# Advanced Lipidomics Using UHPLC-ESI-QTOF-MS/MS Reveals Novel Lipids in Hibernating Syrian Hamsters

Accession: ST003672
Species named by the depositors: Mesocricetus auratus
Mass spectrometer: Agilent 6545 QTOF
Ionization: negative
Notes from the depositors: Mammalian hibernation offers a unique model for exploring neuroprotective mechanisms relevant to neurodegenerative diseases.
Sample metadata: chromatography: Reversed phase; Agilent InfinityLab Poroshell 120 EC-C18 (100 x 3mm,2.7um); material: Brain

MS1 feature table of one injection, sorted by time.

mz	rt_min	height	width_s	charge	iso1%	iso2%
221.1542	1.01	1.4e3	7	-	-	-
415.2806	1.01	5.7e2	5	-	-	-
223.0274	1.03	1.4e3	5	-	-	-
409.1076	1.03	1.1e3	10	-	-	-
239.0606	1.03	9.6e2	4	-	-	-
96.9714	1.05	2.3e3	71	-	-	-
195.0508	1.05	5.1e2	10	-	-	-
119.9237	1.05	4.9e2	27	-	-	-
173.1039	1.06	9.2e2	21	-	-	-
537.3431	1.06	5.8e2	104	-	-	-
271.2267	1.08	1.3e3	7	-	-	-
375.2358	1.08	6.8e2	6	-	-	-
161.0063	1.08	6.3e2	36	-	-	-
514.3240	1.08	5.7e2	22	-	-	-
389.2899	1.08	4.7e2	14	-	-	-
423.2731	1.08	4.4e2	12	-	-	-
327.2525	1.10	6.3e2	34	-	-	-
477.2841	1.10	5.6e2	17	-	-	-
381.2649	1.10	4.7e2	7	-	-	-
145.0971	1.11	8.5e2	26	-	-	-
299.2221	1.13	3.5e3	11	-	-	-
194.0814	1.13	6.7e2	19	-	-	-
374.2224	1.13	4.6e2	12	-	-	-
329.1759	1.15	6.8e2	6	-	-	-
229.1803	1.15	4.9e2	8	-	-	-
337.2378	1.16	2.8e3	13	-	-	-
317.2112	1.16	1.3e3	6	-	-	-
191.0190	1.16	9.7e2	16	-	-	-
279.1960	1.16	8.5e2	23	-	-	-
241.1806	1.16	4.6e2	9	-	-	-
463.3035	1.18	6.6e2	9	-	-	-
612.3505	1.18	4.3e2	7	-	-	-
403.2696	1.20	9.0e2	15	-	-	-
485.3103	1.20	5.6e2	14	-	-	-
494.2882	1.21	3.7e3	6	1	29	-
510.2830	1.21	3.2e3	9	1	25	-
492.2726	1.21	1.8e3	6	1	34	-
596.3555	1.21	7.6e2	11	-	-	-
287.2218	1.21	6.2e2	7	-	-	-
483.2951	1.21	4.6e2	7	-	-	-
